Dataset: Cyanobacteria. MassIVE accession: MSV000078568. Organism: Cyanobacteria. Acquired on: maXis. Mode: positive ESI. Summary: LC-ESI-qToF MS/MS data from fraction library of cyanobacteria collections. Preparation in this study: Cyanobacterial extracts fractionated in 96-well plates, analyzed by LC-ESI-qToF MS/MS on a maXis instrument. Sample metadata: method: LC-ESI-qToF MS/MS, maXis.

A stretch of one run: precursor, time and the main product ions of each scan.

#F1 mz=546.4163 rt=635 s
Ion m/z | norm. int.
227.206 | 78
235.101 | 82
255.060 | 84
315.190 | 80
350.225 | 100
373.130 | 80
419.356 | 80
489.826 | 123
500.522 | 82
504.304 | 84
509.316 | 195
511.315 | 80
543.379 | 100
546.412 | 999

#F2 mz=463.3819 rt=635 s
Ion m/z | norm. int.
112.021 | 128
120.044 | 117
192.127 | 117
215.111 | 117
242.281 | 247
319.299 | 226
323.165 | 133
361.329 | 155
445.372 | 313
446.368 | 231
447.395 | 114
460.338 | 144
461.369 | 130
463.376 | 999

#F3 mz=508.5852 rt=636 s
Ion m/z | norm. int.
253.147 | 56
270.317 | 74
396.216 | 45
429.389 | 61
463.376 | 176
464.302 | 50
464.385 | 78
467.347 | 122
505.348 | 77
506.351 | 74
506.437 | 70
506.529 | 67
506.581 | 66
508.581 | 999

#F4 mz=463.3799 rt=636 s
Ion m/z | norm. int.
127.075 | 140
139.084 | 64
165.100 | 71
236.262 | 56
397.243 | 62
417.390 | 62
423.314 | 68
425.317 | 60
425.352 | 62
445.367 | 255
447.007 | 73
460.343 | 88
461.326 | 82
463.374 | 999

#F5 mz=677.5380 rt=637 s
Ion m/z | norm. int.
235.128 | 59
263.161 | 57
338.342 | 48
407.269 | 65
408.277 | 33
503.438 | 51
506.403 | 34
507.407 | 34
547.392 | 150
660.519 | 38
674.483 | 39
675.318 | 62
675.478 | 90
677.533 | 999

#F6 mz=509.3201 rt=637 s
Ion m/z | norm. int.
149.097 | 76
227.936 | 73
270.310 | 112
360.320 | 84
432.761 | 71
452.757 | 73
461.395 | 94
463.379 | 117
467.345 | 127
471.807 | 81
507.336 | 107
507.380 | 161
507.583 | 78
509.315 | 999

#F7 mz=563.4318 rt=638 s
Ion m/z | norm. int.
362.920 | 252
435.249 | 345
447.222 | 316
448.268 | 252
475.209 | 278
532.240 | 391
533.251 | 278
535.275 | 327
536.310 | 248
560.436 | 274
561.283 | 999
561.360 | 308
561.409 | 237
563.429 | 871

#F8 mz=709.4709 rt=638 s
Ion m/z | norm. int.
157.099 | 123
230.036 | 150
349.197 | 235
369.243 | 119
375.216 | 99
401.280 | 105
405.219 | 178
431.048 | 105
431.276 | 97
705.523 | 158
706.441 | 158
707.421 | 107
707.484 | 176
709.467 | 999

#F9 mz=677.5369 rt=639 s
Ion m/z | norm. int.
235.126 | 189
251.158 | 107
281.133 | 85
407.278 | 173
538.234 | 80
547.393 | 243
548.395 | 160
584.263 | 86
674.297 | 499
674.484 | 136
675.304 | 212
675.464 | 100
675.486 | 138
677.530 | 999

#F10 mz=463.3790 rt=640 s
Ion m/z | norm. int.
133.064 | 376
207.147 | 455
226.945 | 465
230.900 | 514
261.830 | 455
262.859 | 395
270.316 | 425
322.880 | 425
423.324 | 465
436.246 | 376
460.788 | 445
461.280 | 376
461.429 | 395
463.382 | 999

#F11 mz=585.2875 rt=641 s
Ion m/z | norm. int.
158.072 | 83
202.895 | 84
247.131 | 99
332.219 | 84
462.297 | 83
472.244 | 83
515.360 | 112
582.303 | 83
582.418 | 97
583.380 | 143
583.401 | 86
583.417 | 107
583.443 | 84
585.281 | 999

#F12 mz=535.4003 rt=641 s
Ion m/z | norm. int.
124.088 | 45
153.095 | 46
166.119 | 53
250.150 | 48
467.356 | 75
469.340 | 81
471.792 | 61
516.549 | 49
518.576 | 50
531.368 | 59
533.333 | 50
533.380 | 63
533.447 | 61
535.396 | 999

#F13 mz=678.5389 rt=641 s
Ion m/z | norm. int.
211.061 | 352
283.139 | 340
362.280 | 213
407.271 | 373
537.234 | 258
539.228 | 254
547.394 | 999
548.392 | 270
659.514 | 258
674.313 | 287
675.306 | 430
675.471 | 463
676.300 | 573
678.533 | 844

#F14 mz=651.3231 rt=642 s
Ion m/z | norm. int.
463.214 | 16
477.227 | 18
478.235 | 22
549.248 | 14
561.285 | 15
564.269 | 19
565.272 | 11
577.279 | 16
578.287 | 122
579.289 | 65
580.294 | 23
623.283 | 13
648.449 | 14
651.319 | 999

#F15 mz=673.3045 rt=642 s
Ion m/z | norm. int.
152.084 | 84
407.237 | 108
515.232 | 89
535.393 | 95
537.229 | 232
538.231 | 233
547.390 | 245
548.413 | 85
561.272 | 92
583.268 | 137
655.295 | 92
669.468 | 89
671.479 | 175
673.298 | 999

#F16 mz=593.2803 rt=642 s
Ion m/z | norm. int.
223.172 | 141
421.230 | 226
452.214 | 196
456.844 | 123
475.262 | 125
493.226 | 135
503.245 | 401
504.249 | 228
549.286 | 319
550.292 | 233
591.371 | 132
591.419 | 182
591.458 | 148
593.274 | 999

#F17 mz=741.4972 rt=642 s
Ion m/z | norm. int.
146.114 | 86
313.172 | 82
368.229 | 86
391.206 | 114
426.281 | 74
522.232 | 83
655.482 | 102
673.286 | 77
695.274 | 78
737.459 | 111
738.195 | 75
739.476 | 78
739.516 | 122
741.492 | 999

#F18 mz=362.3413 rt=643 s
Ion m/z | norm. int.
97.008 | 85
123.119 | 83
158.964 | 284
159.962 | 70
226.952 | 263
227.957 | 76
232.023 | 74
283.299 | 70
322.329 | 83
324.250 | 108
328.273 | 76
359.221 | 78
360.319 | 280
362.339 | 999

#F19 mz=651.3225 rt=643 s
Ion m/z | norm. int.
226.952 | 35
463.215 | 27
464.211 | 23
477.231 | 23
478.233 | 21
561.281 | 25
562.293 | 24
564.274 | 42
578.286 | 134
579.289 | 77
647.450 | 41
648.449 | 51
649.454 | 40
651.316 | 999

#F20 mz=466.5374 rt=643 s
Ion m/z | norm. int.
158.962 | 34
173.131 | 28
191.030 | 29
203.031 | 31
242.203 | 31
242.281 | 51
270.240 | 76
320.762 | 27
373.449 | 31
427.351 | 34
463.367 | 40
463.457 | 29
464.945 | 29
466.533 | 999

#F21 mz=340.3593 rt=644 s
Ion m/z | norm. int.
55.892 | 39
93.067 | 41
94.920 | 52
114.089 | 42
125.832 | 41
135.123 | 49
184.172 | 43
205.206 | 43
221.222 | 41
321.254 | 40
321.314 | 100
322.331 | 81
338.340 | 325
340.356 | 999

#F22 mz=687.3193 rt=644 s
Ion m/z | norm. int.
313.271 | 71
509.192 | 89
527.202 | 130
528.206 | 95
541.212 | 54
542.221 | 126
582.247 | 59
641.270 | 65
642.281 | 125
643.283 | 119
644.288 | 116
685.435 | 78
685.526 | 104
687.313 | 999

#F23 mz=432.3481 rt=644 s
Ion m/z | norm. int.
97.102 | 99
146.118 | 58
158.960 | 138
179.142 | 72
184.897 | 72
226.951 | 323
245.086 | 64
249.179 | 63
320.868 | 58
360.331 | 81
429.369 | 74
430.127 | 77
430.225 | 64
432.344 | 999

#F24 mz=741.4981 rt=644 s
Ion m/z | norm. int.
158.963 | 93
171.829 | 109
203.184 | 117
219.105 | 122
400.349 | 99
494.571 | 103
569.346 | 103
603.348 | 124
655.490 | 93
671.494 | 117
673.306 | 109
739.457 | 101
739.516 | 233
741.490 | 999

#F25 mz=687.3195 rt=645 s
Ion m/z | norm. int.
226.949 | 128
509.196 | 134
527.205 | 238
528.215 | 181
542.226 | 247
559.267 | 127
599.255 | 143
641.272 | 131
642.276 | 267
643.283 | 138
644.300 | 138
685.435 | 289
685.492 | 111
687.313 | 999

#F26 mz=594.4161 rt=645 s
Ion m/z | norm. int.
139.102 | 98
184.887 | 92
226.957 | 148
388.848 | 142
402.397 | 92
461.360 | 104
491.219 | 92
503.240 | 98
521.250 | 94
549.374 | 115
591.403 | 115
591.443 | 117
592.413 | 180
594.412 | 999

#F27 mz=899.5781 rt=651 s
Ion m/z | norm. int.
47.956 | 333
132.997 | 378
133.982 | 348
226.948 | 999
227.954 | 325
243.935 | 341
367.221 | 386
419.242 | 348
441.286 | 348
659.503 | 341
673.476 | 424
692.815 | 341
895.632 | 560
897.577 | 757

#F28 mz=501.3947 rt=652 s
Ion m/z | norm. int.
158.964 | 33
209.162 | 23
226.949 | 202
228.953 | 28
320.866 | 25
370.202 | 23
375.259 | 42
386.858 | 31
434.356 | 24
434.970 | 23
441.315 | 28
477.905 | 24
499.376 | 93
501.390 | 999

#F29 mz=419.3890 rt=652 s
Ion m/z | norm. int.
149.022 | 70
151.077 | 89
189.154 | 95
193.049 | 89
229.124 | 82
250.248 | 76
284.815 | 70
319.234 | 76
358.938 | 74
375.366 | 68
378.314 | 86
416.350 | 68
417.232 | 47
419.386 | 999

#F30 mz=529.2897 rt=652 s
Ion m/z | norm. int.
137.058 | 101
159.969 | 126
188.101 | 126
238.144 | 104
362.348 | 101
419.380 | 144
420.380 | 149
449.357 | 999
450.363 | 458
451.372 | 138
461.354 | 131
463.377 | 158
526.446 | 101
527.426 | 837

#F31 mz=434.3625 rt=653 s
Ion m/z | norm. int.
135.080 | 75
137.096 | 47
151.072 | 59
167.067 | 47
182.899 | 55
185.894 | 49
228.954 | 47
249.160 | 54
307.674 | 50
320.868 | 45
321.865 | 48
397.803 | 50
432.782 | 56
434.360 | 999

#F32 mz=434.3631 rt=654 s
Ion m/z | norm. int.
48.980 | 12
163.101 | 11
179.106 | 18
184.885 | 14
214.259 | 11
226.952 | 24
247.031 | 12
320.864 | 55
329.213 | 12
397.223 | 12
431.277 | 19
432.260 | 16
432.344 | 28
434.360 | 999

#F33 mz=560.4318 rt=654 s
Ion m/z | norm. int.
240.089 | 120
247.163 | 105
286.125 | 268
435.255 | 139
447.218 | 347
449.362 | 129
486.405 | 127
506.260 | 124
507.281 | 201
529.237 | 120
535.288 | 186
557.420 | 117
558.558 | 177
560.431 | 999

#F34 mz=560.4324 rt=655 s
Ion m/z | norm. int.
204.101 | 179
219.099 | 104
223.088 | 115
286.123 | 322
435.257 | 149
447.222 | 119
493.387 | 102
517.259 | 119
520.276 | 111
535.269 | 234
536.358 | 96
548.264 | 96
557.369 | 141
560.425 | 999

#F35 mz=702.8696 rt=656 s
Ion m/z | norm. int.
158.960 | 153
226.951 | 385
430.912 | 453
498.893 | 115
509.199 | 195
556.238 | 263
559.313 | 133
656.299 | 230
658.295 | 157
699.364 | 113
699.479 | 223
699.766 | 113
700.494 | 140
701.332 | 999

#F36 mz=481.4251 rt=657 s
Ion m/z | norm. int.
122.107 | 22
226.948 | 30
239.156 | 20
254.287 | 27
285.818 | 22
286.060 | 21
311.952 | 24
396.277 | 20
439.308 | 24
439.353 | 39
441.299 | 50
478.372 | 23
479.409 | 43
481.423 | 999

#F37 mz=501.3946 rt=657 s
Ion m/z | norm. int.
111.041 | 89
142.083 | 69
158.964 | 109
166.097 | 75
184.894 | 163
185.892 | 87
226.951 | 537
226.994 | 127
249.114 | 74
362.924 | 179
434.355 | 117
498.411 | 107
499.364 | 210
501.393 | 999

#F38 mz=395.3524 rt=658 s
Ion m/z | norm. int.
110.106 | 27
111.117 | 49
123.119 | 27
141.167 | 34
156.142 | 26
158.968 | 40
183.137 | 31
259.248 | 29
347.798 | 26
362.384 | 25
374.650 | 39
393.208 | 35
393.302 | 37
395.350 | 999

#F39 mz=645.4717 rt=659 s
Ion m/z | norm. int.
136.077 | 138
188.107 | 138
191.111 | 154
217.124 | 162
226.950 | 168
227.959 | 138
368.222 | 198
389.231 | 146
629.484 | 234
642.516 | 223
642.924 | 165
643.478 | 380
643.526 | 157
645.473 | 999

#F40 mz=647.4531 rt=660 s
Ion m/z | norm. int.
181.878 | 102
191.105 | 157
253.109 | 92
317.917 | 120
335.181 | 416
354.204 | 92
549.253 | 92
578.290 | 191
637.302 | 102
643.519 | 152
644.467 | 115
645.352 | 105
645.465 | 218
647.444 | 999

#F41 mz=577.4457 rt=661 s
Ion m/z | norm. int.
215.207 | 27
226.950 | 42
227.955 | 26
241.971 | 27
293.171 | 42
301.171 | 30
306.893 | 45
465.365 | 27
508.424 | 25
542.527 | 25
560.540 | 31
574.412 | 56
575.418 | 210
577.444 | 999

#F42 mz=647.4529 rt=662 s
Ion m/z | norm. int.
146.125 | 552
178.044 | 438
193.129 | 464
293.199 | 464
307.192 | 429
335.181 | 999
375.305 | 456
378.880 | 429
444.700 | 412
447.914 | 421
489.241 | 517
578.290 | 535
581.412 | 412
645.465 | 771

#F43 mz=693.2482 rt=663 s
Ion m/z | norm. int.
309.155 | 77
357.197 | 77
407.235 | 134
531.266 | 86
585.237 | 78
593.261 | 102
595.275 | 75
633.223 | 145
634.221 | 67
660.854 | 67
689.479 | 80
690.788 | 102
691.470 | 210
693.242 | 999

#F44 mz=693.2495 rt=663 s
Ion m/z | norm. int.
119.108 | 46
226.951 | 65
309.159 | 57
593.268 | 65
599.245 | 46
625.245 | 71
633.226 | 51
661.229 | 65
689.476 | 56
690.484 | 48
691.470 | 137
691.503 | 243
691.587 | 49
693.243 | 999

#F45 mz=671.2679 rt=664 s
Ion m/z | norm. int.
235.132 | 373
357.202 | 171
520.160 | 159
593.231 | 802
594.240 | 231
595.217 | 256
621.227 | 305
623.223 | 178
653.250 | 531
654.259 | 239
655.250 | 184
667.498 | 171
669.471 | 252
671.259 | 999

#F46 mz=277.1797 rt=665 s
Ion m/z | norm. int.
105.067 | 35
133.096 | 38
140.992 | 35
194.010 | 32
194.088 | 36
237.031 | 41
238.048 | 39
251.936 | 33
254.062 | 62
256.164 | 39
257.073 | 36
275.123 | 50
275.163 | 80
277.178 | 999

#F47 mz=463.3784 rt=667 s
Ion m/z | norm. int.
121.064 | 70
137.133 | 62
145.052 | 57
158.962 | 132
226.948 | 130
252.877 | 71
326.893 | 75
332.829 | 76
347.782 | 56
386.225 | 71
426.354 | 62
460.894 | 85
461.365 | 163
463.374 | 999

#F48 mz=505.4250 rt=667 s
Ion m/z | norm. int.
213.072 | 102
214.157 | 92
223.106 | 89
252.881 | 111
264.189 | 100
345.100 | 92
369.888 | 116
371.167 | 92
437.344 | 87
485.168 | 100
502.371 | 175
502.451 | 220
503.375 | 166
505.418 | 999

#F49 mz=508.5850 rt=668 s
Ion m/z | norm. int.
306.891 | 14
350.190 | 14
441.295 | 15
453.792 | 17
469.348 | 25
470.343 | 14
497.794 | 14
502.499 | 14
504.387 | 16
505.418 | 113
506.424 | 109
506.487 | 16
506.563 | 28
508.579 | 999

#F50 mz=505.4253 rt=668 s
Ion m/z | norm. int.
185.892 | 157
256.294 | 153
263.898 | 211
284.296 | 237
291.191 | 182
320.861 | 317
360.251 | 186
372.172 | 168
407.321 | 186
461.344 | 157
503.375 | 230
503.537 | 175
503.816 | 171
505.419 | 999

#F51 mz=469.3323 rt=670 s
Ion m/z | norm. int.
200.137 | 60
203.030 | 257
204.032 | 83
221.045 | 132
243.288 | 74
284.811 | 64
368.327 | 64
368.376 | 62
430.368 | 108
455.355 | 79
466.531 | 778
467.331 | 62
467.537 | 762
469.325 | 999

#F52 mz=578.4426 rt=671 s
Ion m/z | norm. int.
198.109 | 457
198.141 | 70
204.096 | 68
254.099 | 199
300.142 | 999
301.144 | 182
306.894 | 86
442.873 | 68
561.430 | 77
575.403 | 83
575.474 | 73
576.392 | 135
576.488 | 84
578.438 | 351

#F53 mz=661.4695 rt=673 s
Ion m/z | norm. int.
189.055 | 15
198.960 | 15
226.948 | 20
349.199 | 97
350.202 | 42
351.200 | 19
405.223 | 48
452.017 | 16
629.493 | 19
658.482 | 23
659.473 | 40
659.481 | 27
659.583 | 23
661.464 | 999

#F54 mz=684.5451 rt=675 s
Ion m/z | norm. int.
231.169 | 97
277.178 | 143
313.274 | 170
349.195 | 91
358.208 | 71
387.208 | 79
403.176 | 71
494.560 | 84
589.441 | 293
590.452 | 176
621.468 | 101
681.473 | 187
681.513 | 94
684.542 | 999

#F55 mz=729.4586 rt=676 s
Ion m/z | norm. int.
233.228 | 62
349.197 | 310
351.195 | 64
405.220 | 138
494.562 | 62
525.864 | 60
658.499 | 67
661.463 | 999
662.465 | 564
663.467 | 186
685.439 | 104
686.441 | 58
727.522 | 84
729.469 | 104

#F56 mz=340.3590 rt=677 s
Ion m/z | norm. int.
141.017 | 74
254.250 | 107
261.016 | 84
264.135 | 74
301.069 | 97
312.327 | 76
338.342 | 80
340.356 | 999

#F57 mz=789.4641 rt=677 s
Ion m/z | norm. int.
226.950 | 130
352.198 | 100
423.211 | 104
493.250 | 121
494.258 | 104
497.290 | 130
511.272 | 974
512.272 | 405
513.278 | 194
657.435 | 100
787.468 | 123
787.535 | 109
787.680 | 153
789.458 | 999

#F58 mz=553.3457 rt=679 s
Ion m/z | norm. int.
386.152 | 18
441.214 | 123
442.222 | 50
443.204 | 18
482.262 | 18
497.279 | 999
498.282 | 358
499.285 | 78
500.292 | 20
550.624 | 34
550.664 | 15
551.356 | 31
551.633 | 17
553.340 | 22

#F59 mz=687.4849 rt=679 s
Ion m/z | norm. int.
120.129 | 47
207.144 | 45
235.132 | 46
349.200 | 177
405.225 | 148
449.237 | 49
617.473 | 55
683.479 | 61
683.713 | 46
684.507 | 46
685.437 | 191
685.484 | 103
685.538 | 98
687.481 | 999

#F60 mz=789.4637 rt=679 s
Ion m/z | norm. int.
226.952 | 130
252.132 | 83
299.191 | 79
435.241 | 93
493.258 | 120
510.259 | 108
511.269 | 999
512.272 | 363
650.387 | 76
786.554 | 89
787.504 | 229
787.525 | 87
787.544 | 147
789.456 | 550

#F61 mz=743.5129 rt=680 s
Ion m/z | norm. int.
235.178 | 13
321.158 | 13
569.455 | 19
575.385 | 17
631.379 | 20
655.495 | 70
656.490 | 46
725.488 | 14
727.893 | 16
739.528 | 17
740.507 | 25
740.547 | 19
741.529 | 620
743.509 | 999

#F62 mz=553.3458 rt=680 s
Ion m/z | norm. int.
228.126 | 38
257.194 | 32
404.345 | 43
441.209 | 100
442.221 | 81
472.380 | 40
497.091 | 33
497.278 | 999
498.285 | 200
499.291 | 88
550.417 | 34
550.623 | 69
551.471 | 36
551.597 | 34

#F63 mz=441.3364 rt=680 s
Ion m/z | norm. int.
175.032 | 67
176.040 | 45
228.776 | 42
257.210 | 40
327.251 | 46
389.185 | 43
403.294 | 52
406.127 | 41
408.232 | 44
423.394 | 43
438.353 | 67
438.500 | 667
439.506 | 551
441.334 | 999

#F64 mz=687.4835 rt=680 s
Ion m/z | norm. int.
313.288 | 118
341.288 | 102
349.199 | 174
350.956 | 108
405.239 | 149
557.246 | 133
671.489 | 127
683.674 | 110
684.466 | 165
684.523 | 118
685.262 | 131
685.368 | 121
685.437 | 879
687.480 | 999

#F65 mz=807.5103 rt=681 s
Ion m/z | norm. int.
146.118 | 127
226.952 | 130
423.215 | 135
436.257 | 120
437.246 | 159
438.237 | 142
510.264 | 321
511.267 | 427
565.277 | 118
620.405 | 172
803.611 | 123
805.501 | 175
805.548 | 118
807.510 | 999

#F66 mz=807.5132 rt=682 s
Ion m/z | norm. int.
226.953 | 162
438.257 | 112
439.240 | 177
510.261 | 250
511.267 | 436
512.276 | 172
547.387 | 107
607.326 | 122
705.406 | 276
706.406 | 128
707.414 | 104
804.010 | 102
804.572 | 138
807.506 | 999

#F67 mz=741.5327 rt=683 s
Ion m/z | norm. int.
216.925 | 9
485.252 | 10
569.452 | 15
570.460 | 13
655.489 | 83
656.490 | 45
657.501 | 19
673.487 | 10
738.502 | 21
738.607 | 11
739.480 | 16
739.549 | 30
739.636 | 16
741.526 | 999

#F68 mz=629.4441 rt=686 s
Ion m/z | norm. int.
226.953 | 21
306.220 | 18
314.281 | 19
317.172 | 113
325.212 | 30
373.201 | 22
377.240 | 16
423.016 | 16
542.359 | 19
545.511 | 17
562.447 | 17
626.453 | 34
627.466 | 56
629.441 | 999

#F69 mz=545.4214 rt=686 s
Ion m/z | norm. int.
146.138 | 86
156.919 | 69
159.110 | 74
175.955 | 76
190.089 | 74
268.119 | 270
325.202 | 77
415.101 | 79
475.334 | 72
476.315 | 71
506.575 | 69
543.383 | 161
543.432 | 99
545.415 | 999

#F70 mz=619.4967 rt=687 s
Ion m/z | norm. int.
127.077 | 119
149.095 | 106
177.166 | 102
218.917 | 97
266.219 | 142
282.309 | 102
317.229 | 102
334.247 | 97
341.206 | 93
363.194 | 97
382.352 | 102
580.577 | 104
617.440 | 256
619.490 | 999

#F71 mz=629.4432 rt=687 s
Ion m/z | norm. int.
226.955 | 14
313.274 | 12
317.172 | 140
318.174 | 32
325.215 | 10
348.202 | 12
373.198 | 29
374.197 | 15
445.288 | 13
626.460 | 12
626.499 | 16
627.338 | 15
627.481 | 44
629.439 | 999

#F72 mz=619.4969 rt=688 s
Ion m/z | norm. int.
97.100 | 251
185.102 | 241
226.951 | 307
247.141 | 292
291.165 | 359
305.214 | 343
492.552 | 266
559.507 | 241
577.432 | 251
578.530 | 261
616.491 | 497
616.540 | 461
617.430 | 645
617.476 | 999

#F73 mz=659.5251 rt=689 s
Ion m/z | norm. int.
252.869 | 59
347.253 | 59
349.197 | 335
350.199 | 111
376.231 | 60
388.849 | 70
404.293 | 64
405.227 | 82
589.431 | 60
639.495 | 59
656.450 | 99
656.487 | 199
657.514 | 175
659.517 | 999

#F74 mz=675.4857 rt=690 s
Ion m/z | norm. int.
146.115 | 19
226.949 | 20
235.128 | 45
263.160 | 38
313.265 | 22
363.213 | 55
419.238 | 47
420.229 | 21
671.482 | 31
672.492 | 55
672.603 | 20
673.421 | 22
673.501 | 114
675.479 | 999

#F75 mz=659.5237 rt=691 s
Ion m/z | norm. int.
95.088 | 108
138.062 | 95
270.238 | 110
349.194 | 779
350.201 | 211
405.224 | 300
456.826 | 139
618.519 | 122
640.460 | 108
655.470 | 133
656.468 | 163
656.515 | 114
657.475 | 161
659.522 | 999

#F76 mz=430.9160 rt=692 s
Ion m/z | norm. int.
158.966 | 80
165.093 | 99
173.133 | 39
177.129 | 37
187.155 | 37
215.163 | 36
226.950 | 999
227.955 | 64
373.326 | 36
428.235 | 37
428.308 | 58
428.742 | 42
429.315 | 65
429.370 | 274

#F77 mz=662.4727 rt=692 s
Ion m/z | norm. int.
228.152 | 149
263.109 | 197
339.194 | 152
349.199 | 732
350.197 | 191
362.924 | 179
405.224 | 298
406.220 | 222
408.225 | 349
492.576 | 158
658.499 | 155
659.517 | 370
660.525 | 428
662.467 | 999

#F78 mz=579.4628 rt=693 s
Ion m/z | norm. int.
146.119 | 45
226.952 | 44
282.318 | 57
300.152 | 47
329.234 | 43
536.586 | 54
537.573 | 60
561.534 | 51
576.451 | 65
576.500 | 103
576.877 | 48
577.444 | 59
577.479 | 100
579.458 | 999

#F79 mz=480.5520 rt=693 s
Ion m/z | norm. int.
175.952 | 53
268.292 | 62
397.379 | 64
421.246 | 79
433.366 | 58
439.387 | 56
440.356 | 62
457.335 | 62
460.383 | 61
463.518 | 66
464.517 | 98
477.403 | 95
478.497 | 59
480.549 | 999

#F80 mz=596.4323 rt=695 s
Ion m/z | norm. int.
158.966 | 97
226.951 | 77
272.091 | 70
294.939 | 54
318.131 | 641
319.133 | 128
341.203 | 71
362.929 | 80
395.279 | 46
494.560 | 48
497.280 | 56
593.453 | 93
594.450 | 178
596.428 | 999

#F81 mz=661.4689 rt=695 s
Ion m/z | norm. int.
333.246 | 153
347.254 | 222
349.195 | 245
350.202 | 141
351.197 | 118
403.235 | 118
405.226 | 118
406.220 | 106
628.929 | 118
645.509 | 149
657.584 | 192
659.455 | 128
659.515 | 913
661.469 | 999

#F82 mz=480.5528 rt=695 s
Ion m/z | norm. int.
217.044 | 32
222.997 | 34
235.059 | 33
243.946 | 67
269.941 | 38
438.361 | 37
441.325 | 46
463.159 | 33
463.489 | 67
465.213 | 43
477.424 | 44
478.407 | 38
478.485 | 34
480.548 | 999

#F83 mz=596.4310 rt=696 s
Ion m/z | norm. int.
158.964 | 73
226.950 | 195
294.942 | 85
318.130 | 348
319.134 | 149
320.139 | 74
320.876 | 63
339.198 | 69
341.211 | 58
362.924 | 115
593.471 | 114
594.449 | 164
594.622 | 63
596.428 | 999

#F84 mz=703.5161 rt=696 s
Ion m/z | norm. int.
158.964 | 282
226.952 | 260
317.210 | 163
362.923 | 183
419.239 | 156
430.912 | 387
566.895 | 151
633.239 | 185
686.488 | 147
699.525 | 147
701.438 | 172
701.527 | 730
701.687 | 170
703.509 | 999

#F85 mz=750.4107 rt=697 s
Ion m/z | norm. int.
226.956 | 41
395.195 | 44
494.564 | 78
495.569 | 46
693.344 | 69
695.338 | 39
709.219 | 48
709.381 | 999
710.384 | 740
711.377 | 540
712.383 | 162
713.381 | 51
747.501 | 38
747.546 | 81

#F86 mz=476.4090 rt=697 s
Ion m/z | norm. int.
74.011 | 79
151.070 | 85
167.067 | 85
223.118 | 85
226.958 | 79
228.099 | 79
273.138 | 83
290.215 | 83
340.902 | 113
473.343 | 81
474.361 | 137
474.445 | 83
474.496 | 85
476.407 | 999

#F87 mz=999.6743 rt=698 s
Ion m/z | norm. int.
158.962 | 155
226.948 | 137
231.094 | 128
443.311 | 202
494.302 | 123
494.564 | 999
495.565 | 197
508.571 | 164
523.602 | 137
657.414 | 134
833.512 | 123
873.563 | 298
874.567 | 356
999.667 | 757

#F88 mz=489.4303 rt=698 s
Ion m/z | norm. int.
137.128 | 71
163.913 | 97
200.117 | 114
200.960 | 77
216.919 | 73
226.954 | 124
280.188 | 69
390.374 | 69
443.404 | 73
453.320 | 96
486.488 | 71
487.377 | 118
487.505 | 103
489.424 | 999

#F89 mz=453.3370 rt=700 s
Ion m/z | norm. int.
171.159 | 32
187.035 | 328
188.040 | 135
199.153 | 30
205.053 | 42
214.256 | 35
226.178 | 41
242.287 | 29
259.125 | 36
318.999 | 31
363.409 | 38
370.818 | 37
450.684 | 35
453.332 | 999

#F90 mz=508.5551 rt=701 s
Ion m/z | norm. int.
171.063 | 55
179.180 | 49
226.950 | 74
240.266 | 60
250.107 | 62
256.265 | 167
270.330 | 66
284.293 | 148
392.167 | 65
457.101 | 56
497.793 | 52
506.420 | 51
506.569 | 55
508.552 | 999

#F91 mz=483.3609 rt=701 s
Ion m/z | norm. int.
217.039 | 57
219.055 | 57
228.276 | 87
254.838 | 57
300.166 | 59
393.264 | 54
447.391 | 65
480.323 | 67
480.444 | 57
480.550 | 952
481.349 | 65
481.388 | 110
481.556 | 643
483.358 | 999
